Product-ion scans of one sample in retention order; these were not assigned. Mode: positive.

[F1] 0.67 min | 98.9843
69.034; 1,
71.049; 3,
72.937; 4,
77.999; 6,
81.070; 1,
87.004; 19,
88.004; 4,
90.948; 3,
96.009; 1,
97.010; 1,
98.984; 100

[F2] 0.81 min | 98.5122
56.965; 3,
71.049; 4,
72.937; 14,
77.999; 28,
87.004; 100,
90.948; 11,
96.009; 5

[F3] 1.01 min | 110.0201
67.042; 3,
72.937; 5,
77.999; 29,
82.065; 20,
87.004; 100,
92.050; 3,
96.009; 7

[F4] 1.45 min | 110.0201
67.042; 5,
72.937; 4,
77.999; 29,
82.065; 25,
87.004; 100,
90.948; 4,
92.050; 4,
96.009; 5

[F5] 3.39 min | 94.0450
50.998; 3,
53.039; 14,
62.024; 17,
71.029; 100,
80.034; 8,
83.037; 7

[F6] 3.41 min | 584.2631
57.070; 5,
59.049; 4,
93.070; 4,
98.984; 9,
119.086; 4,
145.101; 5,
155.010; 7,
211.087; 16,
212.131; 4,
213.102; 4,
224.108; 5,
225.102; 7,
227.118; 17,
239.119; 5,
240.125; 3,
253.097; 3,
257.129; 3,
271.110; 6,
271.143; 7,
285.123; 4,
286.131; 34,
299.139; 100,
342.309; 5,
352.240; 4,
399.374; 4,
504.358; 4,
584.263; 19

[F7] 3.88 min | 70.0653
68.050; 3,
70.065; 100

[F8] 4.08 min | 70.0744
53.039; 25,
55.042; 27,
68.050; 100

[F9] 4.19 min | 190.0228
62.929; 17,
64.927; 6,
103.956; 34,
105.954; 5,
107.969; 5,
121.966; 100,
123.964; 12,
125.980; 9,
131.962; 3,
144.982; 64,
146.981; 3,
148.996; 19,
149.014; 8,
149.082; 3,
167.007; 16,
167.024; 7,
177.002; 6,
190.023; 17

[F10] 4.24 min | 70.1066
53.039; 23,
55.042; 25,
68.050; 100

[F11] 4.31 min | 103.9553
58.065; 11,
60.081; 100,
62.929; 66

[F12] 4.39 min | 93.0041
51.992; 14,
66.034; 100,
66.979; 15

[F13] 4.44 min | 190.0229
62.929; 17,
64.927; 8,
103.956; 32,
105.954; 7,
107.969; 8,
121.966; 100,
123.964; 19,
125.980; 15,
131.962; 3,
144.982; 64,
146.981; 6,
148.996; 35,
149.014; 9,
149.998; 3,
167.007; 24,
167.024; 11,
177.002; 9,
190.023; 28

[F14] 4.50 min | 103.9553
58.066; 13,
60.081; 100,
62.929; 58

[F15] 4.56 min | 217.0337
64.928; 4,
70.065; 52,
106.949; 4,
110.072; 4,
124.960; 8,
147.976; 6,
151.996; 5,
176.007; 4,
194.000; 13,
194.018; 100,
204.013; 4,
217.034; 64

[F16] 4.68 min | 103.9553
58.065; 10,
60.081; 100,
62.929; 78,
81.922; 5

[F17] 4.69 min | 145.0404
62.929; 46,
103.956; 34,
121.966; 100,
131.962; 3

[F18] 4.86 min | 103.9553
58.065; 7,
60.081; 100,
62.929; 77

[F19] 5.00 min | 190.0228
62.929; 20,
64.927; 17,
103.956; 34,
105.070; 3,
105.954; 15,
107.970; 15,
121.966; 100,
123.964; 39,
125.980; 24,
131.962; 4,
144.982; 57,
146.980; 13,
146.998; 3,
148.996; 50,
149.014; 14,
149.082; 5,
149.998; 6,
167.007; 41,
167.024; 17,
177.002; 14,
177.020; 4,
190.023; 40

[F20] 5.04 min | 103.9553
58.065; 11,
60.081; 100,
62.929; 64

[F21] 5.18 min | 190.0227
62.929; 19,
64.927; 16,
103.956; 35,
105.954; 14,
107.969; 14,
121.966; 100,
123.964; 37,
125.980; 26,
131.962; 3,
144.982; 65,
146.980; 15,
146.998; 4,
148.996; 60,
149.014; 17,
149.082; 6,
149.998; 6,
167.007; 47,
167.024; 21,
177.002; 17,
177.019; 4,
190.023; 52

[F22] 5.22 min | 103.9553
58.065; 13,
60.081; 100,
62.929; 98

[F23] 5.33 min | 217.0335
64.927; 5,
70.065; 44,
80.948; 4,
106.949; 3,
110.071; 5,
124.960; 7,
147.976; 7,
151.996; 5,
176.007; 6,
176.024; 4,
194.018; 100,
204.013; 6,
217.034; 70

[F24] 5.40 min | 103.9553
58.065; 12,
60.081; 100,
62.929; 86

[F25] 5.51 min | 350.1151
103.956; 4,
121.966; 8,
138.993; 3,
144.982; 5,
186.993; 10,
204.019; 4,
210.009; 11,
211.004; 5,
227.035; 11,
228.019; 10,
229.015; 11,
251.035; 8,
252.031; 5,
268.062; 100,
309.088; 43,
350.115; 15

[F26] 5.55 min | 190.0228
62.929; 17,
64.928; 12,
103.956; 34,
105.954; 9,
107.970; 9,
121.966; 100,
123.965; 27,
125.980; 17,
144.982; 61,
146.981; 8,
148.996; 35,
149.014; 14,
149.998; 5,
167.007; 31,
167.024; 16,
177.003; 11,
177.020; 4,
190.023; 30

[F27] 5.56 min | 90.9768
62.982; 6,
73.040; 9,
73.084; 100

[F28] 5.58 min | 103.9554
58.065; 25,
60.081; 100,
62.929; 70,
100.077; 4,
103.956; 5

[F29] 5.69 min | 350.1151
62.929; 4,
103.955; 4,
121.966; 9,
138.993; 3,
144.982; 6,
186.993; 11,
204.020; 4,
210.009; 12,
211.004; 6,
227.035; 13,
228.020; 11,
229.015; 12,
251.036; 8,
252.031; 4,
268.062; 100,
309.089; 48,
350.115; 14

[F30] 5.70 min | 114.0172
72.937; 18,
81.996; 48,
91.001; 100,
114.017; 10

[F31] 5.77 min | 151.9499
78.999; 16,
88.004; 100,
97.010; 22,
100.014; 6,
107.960; 15,
111.020; 78,
115.964; 45,
116.972; 5,
133.975; 19,
138.980; 10

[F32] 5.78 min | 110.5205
72.937; 9,
77.999; 36,
78.999; 3,
87.004; 100,
88.004; 24,
90.948; 4,
96.009; 6,
97.010; 5,
99.014; 6

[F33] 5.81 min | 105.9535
60.045; 24,
63.929; 5,
64.927; 100

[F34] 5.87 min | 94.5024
62.024; 20,
67.055; 5,
71.029; 100,
72.028; 13,
80.035; 10,
82.014; 7,
83.038; 10

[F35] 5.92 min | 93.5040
62.024; 21,
71.029; 100,
80.034; 9,
82.014; 5

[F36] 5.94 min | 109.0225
70.942; 6,
77.001; 32,
86.006; 100,
88.952; 4,
95.012; 4,
109.022; 6

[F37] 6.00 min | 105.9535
60.045; 19,
64.928; 100,
89.042; 5

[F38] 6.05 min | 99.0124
53.039; 44,
56.050; 74,
71.049; 79,
71.060; 72,
81.070; 78,
82.029; 100,
87.004; 70

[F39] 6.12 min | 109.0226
70.942; 6,
77.001; 30,
86.006; 100,
88.952; 4,
95.012; 7,
98.014; 3,
109.022; 4

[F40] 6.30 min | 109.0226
67.054; 3,
70.942; 5,
77.001; 29,
86.006; 100,
88.952; 5,
95.012; 7,
98.013; 4

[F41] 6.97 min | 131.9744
69.070; 4,
86.096; 100,
87.044; 4,
90.903; 58,
99.003; 8,
108.914; 5,
122.019; 18

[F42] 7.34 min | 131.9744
69.070; 5,
86.096; 100,
87.044; 4,
90.903; 73,
99.003; 10,
108.914; 7,
122.019; 19

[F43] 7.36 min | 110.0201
72.937; 5,
77.999; 26,
82.065; 13,
87.004; 100,
90.948; 4,
96.009; 6

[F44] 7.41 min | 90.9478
56.965; 100,
70.013; 9,
72.937; 8,
73.084; 8,
79.018; 13,
88.023; 4

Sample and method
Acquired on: Q Exactive
Method: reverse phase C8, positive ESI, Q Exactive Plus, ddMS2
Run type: pooled QC
Study: Mice GIMap Large-Intestine Positive
MassIVE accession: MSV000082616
